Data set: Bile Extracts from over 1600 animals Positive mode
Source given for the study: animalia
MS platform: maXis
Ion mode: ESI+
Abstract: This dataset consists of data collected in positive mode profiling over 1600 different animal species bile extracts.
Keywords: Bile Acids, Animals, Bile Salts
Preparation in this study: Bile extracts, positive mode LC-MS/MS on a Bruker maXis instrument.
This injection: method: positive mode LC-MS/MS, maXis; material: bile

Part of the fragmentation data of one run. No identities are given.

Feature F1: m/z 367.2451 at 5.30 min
[109.1035]=92 [119.0882]=98 [145.1048]=120
[147.1165]=128 [151.0755]=81 [161.1331]=103
[169.1042]=129 [171.1148]=94 [173.1349]=93
[184.0761]=120 [211.1468]=103 [227.1706]=126
[235.1485]=193 [303.1933]=96 [317.2361]=100
[365.2379]=225 [365.3158]=121 [367.2430]=1000

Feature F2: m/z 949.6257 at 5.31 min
[184.0732]=121 [319.2407]=52 [337.2520]=196
[338.2520]=59 [412.2824]=1000 [413.2876]=294
[414.2949]=256 [430.2185]=60 [430.2955]=632
[431.2979]=253 [432.3041]=84 [448.3037]=230
[449.3033]=69 [464.2850]=72 [466.3070]=587
[467.3069]=169 [468.3065]=88 [488.2999]=63

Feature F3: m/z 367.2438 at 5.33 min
[117.0725]=64 [121.1022]=63 [143.0873]=88
[145.1010]=109 [157.1018]=80 [159.1192]=121
[161.1308]=60 [173.1362]=100 [184.0669]=77
[187.1517]=66 [201.1640]=117 [215.1820]=107
[253.1629]=62 [253.1884]=74 [255.2058]=70
[365.2149]=98 [365.3132]=168 [367.2419]=1000

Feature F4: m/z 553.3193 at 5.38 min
[104.1102]=149 [119.0857]=40 [125.0026]=44
[145.1049]=42 [147.1186]=31 [159.1165]=38
[161.1342]=59 [173.1355]=62 [184.0743]=1000
[185.0785]=118 [187.1492]=118 [189.1618]=47
[201.1655]=59 [233.1547]=53 [247.1704]=62
[317.1053]=45 [518.3170]=67 [519.3250]=42

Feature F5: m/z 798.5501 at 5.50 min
[184.0750]=44 [335.2166]=172 [486.3174]=1000
[487.3200]=312 [488.3063]=84

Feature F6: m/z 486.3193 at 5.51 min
[157.1070]=25 [159.1171]=28 [173.1332]=31
[184.0742]=94 [187.1518]=27 [199.1456]=24
[209.1312]=44 [213.1634]=46 [227.1492]=36
[319.2425]=53 [337.2513]=67 [338.2486]=62
[412.2794]=77 [413.2840]=75 [414.2998]=27
[470.2846]=28 [484.3096]=27 [486.3170]=1000

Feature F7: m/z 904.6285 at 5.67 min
[104.1106]=183 [146.9839]=191 [184.0741]=651
[337.2705]=52 [338.2780]=41 [412.2820]=52
[448.3049]=45 [464.3135]=69 [466.3153]=74
[482.3220]=1000 [483.2484]=356 [483.3261]=272
[484.2520]=181 [484.3211]=43 [542.3217]=527
[543.2496]=45 [543.3207]=261 [544.3279]=106

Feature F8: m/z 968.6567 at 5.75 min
[104.1094]=94 [184.0739]=250 [502.3256]=52
[520.3362]=1000 [521.3401]=262 [522.3428]=42

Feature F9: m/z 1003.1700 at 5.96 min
[104.1109]=65 [184.0751]=634 [185.0791]=69
[459.2493]=53 [485.2685]=62 [496.3367]=1000
[497.3398]=193 [510.3541]=560 [511.3509]=118
[518.3198]=377 [519.3182]=92 [520.3354]=70
[522.3521]=514 [523.3552]=206 [524.3663]=52
[544.3392]=229 [545.3434]=50 [546.3512]=51

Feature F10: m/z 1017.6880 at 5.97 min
[104.1105]=83 [184.0742]=1000 [185.0765]=58
[478.3230]=33 [496.3360]=554 [497.3408]=164
[498.3407]=36 [518.3209]=40 [520.3378]=35
[522.3521]=382 [523.3580]=100 [1017.6910]=70

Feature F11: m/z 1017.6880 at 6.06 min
[104.1101]=227 [184.0739]=532 [185.0775]=31
[478.3256]=61 [496.3361]=988 [497.3405]=268
[498.3438]=44 [504.3444]=53 [510.3513]=81
[522.3530]=1000 [523.3553]=284 [524.3588]=52
[1017.6899]=161

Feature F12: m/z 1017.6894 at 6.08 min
[104.1099]=296 [184.0741]=614 [185.0783]=33
[478.3264]=66 [496.3371]=987 [497.3392]=245
[498.3413]=44 [504.3423]=55 [510.3552]=375
[511.3592]=83 [522.3531]=1000 [523.3580]=283
[524.3629]=51 [544.3356]=57 [1017.6908]=126

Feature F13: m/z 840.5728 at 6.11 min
[104.1100]=283 [146.9842]=41 [184.0737]=56
[485.2618]=790 [486.2657]=192 [487.2705]=33
[544.3353]=1000 [545.3400]=299 [546.3415]=46

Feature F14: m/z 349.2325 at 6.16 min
[125.0073]=57 [135.0800]=51 [145.0661]=54
[147.1089]=54 [155.0957]=52 [184.0714]=298
[190.9501]=55 [195.0947]=85 [199.1363]=67
[228.9772]=52 [240.0808]=59 [302.1874]=54
[317.2148]=50 [329.2487]=65 [347.2175]=224
[349.2299]=1000

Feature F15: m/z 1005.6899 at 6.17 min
[104.1107]=317 [184.0746]=790 [185.0772]=54
[478.3288]=65 [492.3448]=48 [496.2255]=42
[496.3386]=883 [497.3426]=232 [498.3381]=36
[510.2471]=36 [510.3534]=1000 [511.3557]=260
[512.3561]=61 [518.3224]=35 [522.3622]=33
[532.3348]=179 [544.3408]=80 [1005.6795]=70

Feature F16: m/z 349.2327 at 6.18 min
[95.0939]=56 [106.0808]=56 [107.0896]=88
[117.0749]=54 [119.0912]=60 [145.1757]=50
[165.0362]=50 [165.0960]=52 [181.1026]=56
[184.0407]=73 [197.0998]=52 [203.1701]=52
[211.1256]=50 [235.1209]=90 [264.2597]=68
[337.2074]=60 [347.2190]=1000 [349.2320]=880

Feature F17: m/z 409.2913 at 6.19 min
[107.0866]=40 [125.0033]=122 [147.1177]=67
[163.0145]=61 [163.1538]=49 [184.0750]=685
[185.0755]=63 [197.1353]=43 [201.1332]=46
[296.1322]=42 [296.1630]=108 [337.1884]=45
[343.1913]=133 [344.1913]=66 [361.1894]=44
[367.2401]=81 [368.2424]=42 [409.2877]=1000

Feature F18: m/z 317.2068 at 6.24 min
[110.1035]=46 [119.0882]=51 [135.0051]=51
[137.0824]=57 [137.0998]=46 [142.0738]=49
[147.1238]=70 [162.1393]=49 [168.1067]=47
[175.1478]=46 [179.0282]=61 [180.1399]=48
[187.1553]=47 [191.0550]=46 [207.0866]=46
[237.0738]=45 [248.1149]=47 [317.2066]=1000

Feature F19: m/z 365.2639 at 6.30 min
[184.0737]=141 [234.1619]=53 [241.1904]=47
[248.1739]=66 [249.1815]=50 [300.2438]=75
[309.2808]=152 [318.2091]=54 [318.2515]=251
[319.2529]=55 [328.2363]=83 [346.2478]=1000
[347.2489]=247 [348.2645]=86 [362.3134]=67
[363.2821]=55 [363.3166]=83 [365.2604]=526

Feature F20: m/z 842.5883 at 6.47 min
[104.1099]=277 [146.9851]=52 [184.0758]=188
[487.2786]=826 [488.2811]=206 [489.2819]=39
[546.3516]=1000 [547.3541]=290 [548.3463]=41

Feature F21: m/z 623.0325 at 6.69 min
[184.0734]=291 [283.0048]=55 [289.9425]=107
[331.9554]=105 [341.3009]=77 [351.9590]=86
[391.9774]=69 [393.9695]=257 [413.9783]=106
[415.9728]=114 [455.9863]=182 [457.9799]=101
[475.9950]=263 [477.9885]=340 [540.0048]=1000
[541.0063]=146 [558.0181]=335 [623.0322]=859

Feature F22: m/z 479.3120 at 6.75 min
[107.0921]=23 [110.0907]=13 [125.0028]=16
[135.1239]=13 [143.0925]=17 [147.1169]=18
[178.1668]=13 [184.0744]=241 [185.0749]=26
[271.1318]=17 [307.0124]=14 [310.2953]=19
[341.3153]=13 [383.2821]=13 [437.2560]=15
[477.2689]=25 [477.3290]=25 [479.3093]=1000

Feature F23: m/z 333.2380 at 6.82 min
[123.0876]=53 [131.0854]=62 [151.1121]=55
[169.1002]=74 [209.1078]=58 [222.1328]=46
[276.2424]=50 [297.0687]=47 [303.2330]=112
[333.2354]=1000

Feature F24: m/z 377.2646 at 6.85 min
[105.0749]=53 [124.1242]=69 [133.1052]=51
[139.1178]=50 [183.9701]=51 [184.0795]=103
[194.1224]=50 [218.0668]=51 [231.1507]=59
[232.1445]=53 [236.1812]=63 [237.1363]=74
[263.1580]=87 [335.1839]=61 [335.2079]=84
[375.2041]=92 [375.2372]=107 [377.2601]=1000

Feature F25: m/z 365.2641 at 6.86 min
[120.9646]=41 [123.0913]=48 [126.0020]=52
[138.0674]=43 [165.0857]=54 [184.0720]=145
[207.0505]=47 [231.0382]=39 [243.0054]=49
[247.1921]=45 [262.2469]=71 [363.2413]=136
[365.2635]=1000

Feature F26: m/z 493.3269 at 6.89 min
[104.1101]=156 [125.0035]=49 [184.0735]=1000
[313.2736]=34 [493.3275]=176

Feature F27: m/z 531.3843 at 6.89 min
[107.0379]=7 [119.0881]=8 [163.0175]=8
[184.0751]=113 [185.0488]=8 [185.0850]=17
[199.1393]=8 [277.1389]=8 [327.2762]=18
[349.1877]=14 [399.1847]=7 [473.2679]=19
[487.3096]=10 [493.2633]=18 [493.3306]=76
[529.3369]=14 [529.4187]=8 [531.3834]=1000

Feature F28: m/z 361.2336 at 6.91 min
[97.0908]=97 [101.0608]=93 [109.1042]=115
[125.0036]=105 [132.0871]=81 [137.0977]=86
[147.1161]=82 [148.1311]=85 [162.0516]=91
[184.0748]=1000 [195.1950]=99 [199.1381]=123
[230.1702]=87 [250.2416]=112 [250.2601]=125
[358.2762]=107 [359.2748]=98 [359.3087]=111

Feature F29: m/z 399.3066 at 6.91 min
[125.0057]=13 [135.1207]=8 [163.0184]=41
[181.0320]=17 [184.0739]=66 [217.1064]=21
[258.0390]=9 [311.2929]=8 [313.1996]=10
[319.1858]=31 [331.2133]=30 [337.2023]=161
[338.2134]=39 [339.2162]=8 [341.1735]=8
[355.2197]=41 [356.2116]=9 [399.3050]=1000

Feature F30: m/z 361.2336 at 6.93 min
[95.0916]=50 [120.0880]=49 [125.0061]=80
[173.1433]=44 [184.0329]=58 [184.0723]=191
[192.1338]=45 [201.1298]=44 [206.1051]=61
[209.1142]=71 [237.0143]=47 [250.2474]=97
[264.2467]=54 [317.1769]=74 [335.1867]=79
[359.3099]=43 [361.2283]=1000

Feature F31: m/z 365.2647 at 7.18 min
[98.0751]=36 [107.0885]=37 [133.0812]=30
[184.0701]=128 [191.1066]=82 [209.1128]=36
[234.1125]=34 [239.0051]=31 [264.2618]=34
[297.2309]=35 [349.2070]=29 [363.2526]=78
[365.2661]=1000

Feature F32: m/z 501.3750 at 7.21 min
[105.0782]=11 [126.0261]=21 [163.1531]=17
[184.0745]=137 [185.0864]=16 [186.0767]=15
[201.1626]=12 [243.1736]=12 [264.2722]=15
[305.1623]=19 [356.1770]=13 [445.2393]=12
[461.2695]=24 [461.3030]=48 [462.2860]=17
[463.3350]=12 [464.2668]=12 [501.3760]=1000

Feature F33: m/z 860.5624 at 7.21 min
[184.0750]=1000 [185.0771]=47 [659.4886]=325
[660.4867]=163 [675.5148]=192 [676.5216]=59
[677.4099]=83 [677.4983]=608 [678.4990]=278
[679.5069]=45 [783.4739]=139 [784.4891]=58
[799.5132]=93 [801.4922]=560 [802.4902]=187
[803.4901]=78 [858.5694]=67 [860.5685]=353

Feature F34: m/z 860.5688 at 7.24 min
[146.9848]=76 [184.0743]=670 [659.4846]=345
[660.4901]=156 [674.4803]=61 [675.5167]=1000
[676.5211]=413 [677.4958]=724 [678.4991]=275
[679.5039]=58 [783.4816]=117 [799.5098]=693
[800.5137]=379 [801.4935]=737 [802.4904]=331
[803.4944]=94 [858.5859]=545 [860.5662]=533

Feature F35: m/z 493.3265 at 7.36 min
[104.1110]=30 [125.0058]=8 [184.0751]=182
[185.0696]=8 [313.2671]=11 [493.3264]=1000

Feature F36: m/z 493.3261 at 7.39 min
[104.1110]=45 [125.0011]=38 [184.0731]=564
[185.0724]=17 [478.3317]=23 [493.3283]=1000

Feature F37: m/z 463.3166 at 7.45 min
[149.1088]=21 [158.0910]=28 [161.1342]=17
[169.1045]=27 [184.0716]=119 [199.1456]=26
[209.1376]=21 [213.1575]=21 [215.1815]=18
[227.1485]=22 [227.1766]=22 [251.1835]=25
[253.2005]=22 [264.1613]=19 [302.2040]=21
[337.2535]=24 [412.2771]=25 [463.3146]=1000

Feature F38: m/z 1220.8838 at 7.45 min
[146.9847]=33 [184.0753]=89 [597.4848]=50
[721.4781]=146 [722.4838]=69 [758.5730]=34
[780.5517]=1000 [781.5545]=500 [782.5562]=146
[784.5892]=36

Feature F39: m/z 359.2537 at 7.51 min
[105.0379]=30 [184.0179]=22 [184.0805]=87
[185.1302]=23 [203.1613]=23 [235.0571]=25
[264.2670]=24 [317.1632]=38 [317.2043]=194
[318.2067]=33 [339.2209]=25 [357.2482]=27
[359.2508]=1000

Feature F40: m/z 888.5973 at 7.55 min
[146.9832]=59 [184.0735]=1000 [185.0850]=43
[687.5205]=346 [688.4446]=68 [688.5175]=145
[689.5208]=66 [705.3501]=71 [705.4470]=108
[705.5248]=796 [706.5319]=319 [707.5336]=87
[811.5009]=197 [812.5070]=67 [829.5157]=749
[830.5171]=338 [831.5232]=94 [888.5991]=544

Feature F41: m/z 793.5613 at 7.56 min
[146.9838]=234 [184.0742]=1000 [185.0787]=68
[597.4800]=91 [598.4875]=41 [609.4877]=47
[623.5016]=70 [721.4801]=95 [722.4791]=54
[733.4769]=49 [747.5010]=80 [748.4964]=65
[780.5490]=232 [781.5399]=82 [784.5984]=36
[790.5599]=39 [791.5737]=37 [793.5611]=86

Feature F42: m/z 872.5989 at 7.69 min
[184.0744]=136 [689.5319]=1000 [690.5358]=430
[691.5388]=102 [813.5250]=771 [814.5320]=363
[815.5268]=121 [872.6009]=565

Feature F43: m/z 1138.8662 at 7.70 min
[146.9840]=76 [597.4870]=110 [598.4892]=53
[721.4769]=264 [722.4813]=124 [780.5514]=1000
[781.5560]=500 [782.5590]=115

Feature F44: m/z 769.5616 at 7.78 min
[146.9843]=78 [184.0744]=1000 [185.0763]=56
[597.4813]=49 [721.4764]=61 [758.5690]=102
[759.5756]=47

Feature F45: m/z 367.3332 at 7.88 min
[95.0879]=327 [105.0721]=242 [107.0891]=224
[131.0878]=404 [133.1058]=284 [135.1167]=150
[143.0893]=207 [145.1032]=1000 [146.1054]=182
[147.1164]=379 [157.1030]=156 [159.1199]=615
[161.1336]=232 [173.1344]=257 [184.0752]=367
[213.1671]=254 [264.2692]=451 [367.3381]=294

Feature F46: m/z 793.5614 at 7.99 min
[146.9831]=195 [184.0748]=1000 [185.0769]=46
[597.4844]=76 [598.4867]=35 [601.5222]=42
[623.5002]=107 [624.5029]=42 [721.4785]=111
[722.4818]=44 [747.4966]=157 [748.5010]=53
[780.5554]=264 [781.5551]=100 [784.5903]=62
[785.5873]=38

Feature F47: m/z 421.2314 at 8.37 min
[104.0749]=43 [120.9702]=84 [146.9496]=69
[146.9820]=622 [155.0165]=75 [164.9983]=62
[203.0446]=218 [221.0544]=746 [222.0647]=80
[255.0733]=43 [321.0714]=74 [321.1395]=949
[322.1461]=260 [346.2419]=78 [348.2153]=45
[401.3572]=42 [419.2917]=59 [421.2281]=1000

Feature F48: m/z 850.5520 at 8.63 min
[146.9842]=873 [184.0732]=84 [441.2390]=44
[577.5227]=183 [578.5090]=89 [599.5042]=417
[600.4465]=60 [600.4911]=98 [601.5012]=57
[721.4897]=44 [723.3552]=40 [723.4886]=454
[724.4073]=43 [724.5013]=192 [781.5498]=47
[782.5662]=1000 [783.5632]=335 [784.5608]=93

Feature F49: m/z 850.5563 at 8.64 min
[146.9827]=999 [164.9934]=86 [184.0738]=108
[467.2576]=58 [577.5297]=221 [578.5347]=92
[599.4971]=519 [600.5038]=163 [723.3331]=49
[723.4973]=664 [724.4149]=65 [724.4960]=218
[725.5004]=98 [782.4360]=148 [782.5711]=1000
[783.5704]=503 [784.5159]=49 [784.5813]=114

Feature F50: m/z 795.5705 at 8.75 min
[146.9831]=526 [184.0749]=1000 [185.0793]=74
[599.5020]=57 [603.5325]=48 [611.4967]=187
[612.5033]=61 [625.5105]=80 [723.4959]=156
[724.4895]=81 [735.4968]=168 [736.4930]=86
[749.4929]=94 [782.4551]=48 [782.5671]=273
[783.5729]=88 [784.5703]=58 [795.5707]=147

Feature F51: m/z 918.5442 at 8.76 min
[146.9838]=746 [184.0702]=174 [265.2475]=74
[577.5124]=241 [578.5211]=98 [599.4363]=75
[599.4979]=354 [600.4098]=77 [600.4806]=83
[723.4955]=507 [724.4926]=340 [725.5317]=77
[780.5463]=85 [782.4037]=117 [782.5590]=1000
[783.4153]=75 [783.5668]=469 [784.5647]=141

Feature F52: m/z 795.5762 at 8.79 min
[146.9837]=393 [184.0741]=1000 [599.5063]=96
[611.4935]=105 [625.5057]=109 [626.5120]=49
[723.4961]=140 [724.5037]=68 [725.5407]=66
[735.4854]=137 [736.4940]=89 [749.5087]=170
[750.4949]=51 [782.4615]=59 [782.5660]=267
[783.5694]=249 [784.5872]=47 [795.5671]=165

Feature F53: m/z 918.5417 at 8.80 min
[146.9457]=54 [146.9850]=774 [184.0720]=94
[577.4370]=54 [577.5034]=151 [599.5064]=318
[600.4042]=54 [600.4478]=54 [600.5129]=189
[722.4827]=48 [723.4985]=469 [724.4874]=266
[725.4991]=79 [780.5485]=103 [782.5684]=1000
[783.4666]=54 [783.5715]=406 [784.5754]=277

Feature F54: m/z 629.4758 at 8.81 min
[192.1497]=8 [209.1212]=12 [223.1385]=23
[235.1310]=50 [331.2270]=24 [347.2185]=19
[349.1529]=12 [349.2338]=260 [350.2375]=78
[351.2412]=19 [611.4566]=11 [627.4634]=9
[629.4734]=1000

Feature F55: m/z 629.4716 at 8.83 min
[184.0734]=11 [209.1163]=63 [221.1209]=10
[223.1304]=25 [235.1232]=48 [249.1467]=18
[331.2220]=32 [347.1920]=13 [348.2615]=11
[349.2310]=336 [350.2390]=57 [351.2114]=17
[629.4686]=1000

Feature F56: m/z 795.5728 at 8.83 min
[146.9829]=956 [184.0734]=1000 [589.5143]=104
[599.5007]=126 [611.5018]=443 [612.4986]=192
[625.5151]=203 [723.4883]=268 [724.4952]=147
[725.5588]=101 [733.5057]=108 [735.4968]=434
[736.4967]=239 [749.5109]=303 [750.5141]=114
[782.5655]=745 [783.5665]=339 [795.5693]=632

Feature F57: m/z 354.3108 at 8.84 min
[96.0706]=13 [104.1099]=26 [124.9988]=43
[143.0757]=35 [144.0814]=91 [156.0813]=22
[184.0743]=117 [186.0867]=13 [264.2720]=97
[265.2549]=19 [265.2730]=24 [354.3121]=1000

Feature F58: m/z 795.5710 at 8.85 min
[146.9833]=912 [164.9919]=90 [184.0740]=1000
[577.5162]=94 [599.4985]=207 [600.5001]=79
[611.4963]=372 [612.5049]=153 [625.5137]=193
[723.4907]=240 [724.4904]=96 [735.4922]=442
[736.4906]=238 [749.5017]=193 [750.5171]=92
[782.5662]=683 [783.5714]=314 [795.5746]=439

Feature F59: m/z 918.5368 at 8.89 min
[146.9834]=843 [577.5142]=230 [578.5144]=138
[599.5013]=579 [600.4531]=65 [600.5056]=182
[601.5098]=71 [722.4879]=83 [723.3958]=62
[723.4931]=486 [724.4877]=164 [781.5576]=56
[782.3881]=66 [782.5690]=1000 [783.4912]=139
[783.5696]=612 [784.5606]=180 [785.5825]=58

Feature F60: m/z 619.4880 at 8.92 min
[183.9681]=66 [187.9523]=66 [226.9775]=77
[289.9433]=101 [329.9268]=67 [331.9129]=68
[335.2187]=288 [353.9402]=93 [393.9759]=160
[415.9698]=160 [455.9890]=191 [475.9879]=276
[477.9952]=195 [540.0073]=689 [558.0216]=258
[616.4680]=67 [617.4713]=481 [619.4957]=1000

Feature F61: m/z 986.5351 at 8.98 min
[146.9859]=280 [184.0709]=141 [577.4772]=71
[577.5179]=90 [599.4938]=196 [600.4814]=86
[723.4297]=78 [723.4877]=267 [724.3937]=41
[724.4961]=194 [780.5554]=58 [782.2678]=51
[782.3932]=42 [782.5691]=1000 [783.5700]=425
[784.5750]=183 [785.5798]=46 [850.5518]=66

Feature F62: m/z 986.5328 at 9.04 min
[146.9834]=274 [184.0747]=117 [577.5190]=53
[578.5173]=81 [599.4382]=64 [599.4901]=288
[600.5046]=84 [723.4869]=367 [724.5068]=166
[725.5161]=48 [780.5573]=74 [782.4191]=57
[782.5707]=1000 [783.5385]=264 [783.5818]=385
[784.5837]=106 [786.6078]=67 [850.5469]=71

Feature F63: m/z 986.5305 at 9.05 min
[146.9824]=309 [147.9910]=54 [164.9940]=77
[184.0763]=60 [577.5223]=117 [599.4903]=241
[600.5007]=111 [723.4396]=158 [723.4931]=239
[724.4756]=110 [725.5018]=87 [780.5278]=58
[780.5583]=63 [782.4203]=106 [782.5656]=1000
[783.4618]=87 [783.5711]=375 [784.5822]=134

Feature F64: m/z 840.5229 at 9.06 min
[146.9830]=535 [184.0766]=1000 [185.0810]=100
[577.5170]=205 [578.5023]=96 [599.4396]=102
[599.4958]=284 [600.5093]=225 [723.4908]=441
[724.4894]=201 [782.3646]=76 [782.4596]=120
[782.5560]=907 [783.5077]=164 [783.5685]=442
[784.5681]=83 [808.6071]=108 [840.5342]=71

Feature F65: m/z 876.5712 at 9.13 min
[146.9841]=1000 [164.9987]=60 [184.0720]=85
[467.2502]=63 [603.5397]=244 [604.5495]=61
[625.5123]=438 [626.5252]=169 [627.5353]=40
[749.5125]=421 [750.4479]=40 [750.5159]=257
[751.5120]=48 [782.5707]=72 [808.4360]=49
[808.5789]=788 [809.5839]=526 [810.6044]=86

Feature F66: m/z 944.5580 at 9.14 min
[146.9820]=825 [421.2290]=443 [422.2301]=94
[603.5143]=124 [623.4611]=68 [625.4528]=73
[625.5184]=278 [749.3570]=66 [749.4055]=65
[749.4987]=346 [750.5267]=216 [782.5253]=104
[782.5769]=94 [808.4063]=84 [808.5826]=1000
[809.5049]=78 [809.5914]=396 [810.6012]=95

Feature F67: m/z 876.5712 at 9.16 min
[146.9830]=1000 [164.9922]=92 [184.0759]=89
[603.5398]=150 [604.5407]=95 [625.5148]=528
[626.5176]=172 [627.5330]=66 [749.3938]=54
[749.5134]=534 [750.5254]=250 [751.5204]=59
[783.5914]=56 [806.5592]=80 [808.3681]=61
[808.5829]=947 [809.5861]=418 [810.5916]=138

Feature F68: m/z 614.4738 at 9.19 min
[167.9589]=105 [184.0733]=113 [284.2657]=89
[301.2150]=143 [319.1821]=87 [331.2160]=93
[333.2321]=444 [334.2260]=136 [544.2853]=127
[546.4794]=1000 [547.5011]=391 [611.4143]=101
[612.4618]=126

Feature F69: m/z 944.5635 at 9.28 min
[146.9842]=740 [184.0764]=246 [603.5033]=114
[603.5471]=148 [604.5319]=144 [625.4591]=137
[625.5169]=613 [626.5222]=255 [723.4943]=110
[724.4934]=97 [749.5108]=317 [750.5144]=190
[782.5288]=150 [782.5917]=110 [808.5801]=1000
[809.5963]=481 [810.5937]=197 [941.7039]=106

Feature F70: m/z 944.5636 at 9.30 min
[146.9832]=619 [184.0771]=169 [467.2541]=83
[599.5069]=100 [603.5135]=128 [625.4998]=322
[626.4789]=114 [626.5170]=201 [749.5062]=745
[750.4554]=117 [750.5170]=212 [782.5680]=259
[806.5592]=102 [808.4479]=106 [808.5825]=1000
[809.5909]=693 [810.5604]=139 [810.5905]=179

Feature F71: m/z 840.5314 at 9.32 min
[146.9834]=668 [164.9950]=84 [184.0755]=353
[577.5212]=257 [578.5332]=82 [599.5042]=410
[600.5100]=158 [625.4918]=71 [723.3006]=87
[723.4945]=402 [724.4599]=124 [724.5003]=164
[782.4633]=245 [782.5679]=1000 [783.5786]=314
[784.5833]=89 [808.5881]=102 [840.5384]=122

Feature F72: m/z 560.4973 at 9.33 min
[197.1437]=35 [249.1100]=40 [494.2314]=47
[494.2839]=42 [558.4761]=48 [560.4987]=1000

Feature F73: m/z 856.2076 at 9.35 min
[146.9850]=270 [184.0699]=85 [301.0358]=50
[355.0654]=50 [578.5180]=43 [579.5009]=73
[601.5040]=106 [673.5345]=40 [675.5261]=64
[676.5560]=62 [725.4493]=56 [725.5013]=167
[783.5622]=105 [784.5717]=211 [785.5696]=86
[786.5996]=52 [799.5339]=46 [856.2039]=1000

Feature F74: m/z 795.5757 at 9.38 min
[146.9819]=911 [164.9914]=211 [184.0719]=742
[560.5035]=189 [599.5032]=337 [611.4903]=476
[625.5197]=281 [626.5138]=216 [723.4888]=387
[725.5581]=201 [735.4916]=628 [736.4927]=180
[749.5086]=479 [782.4954]=212 [782.5689]=1000
[783.5692]=504 [793.5570]=163 [795.5663]=811
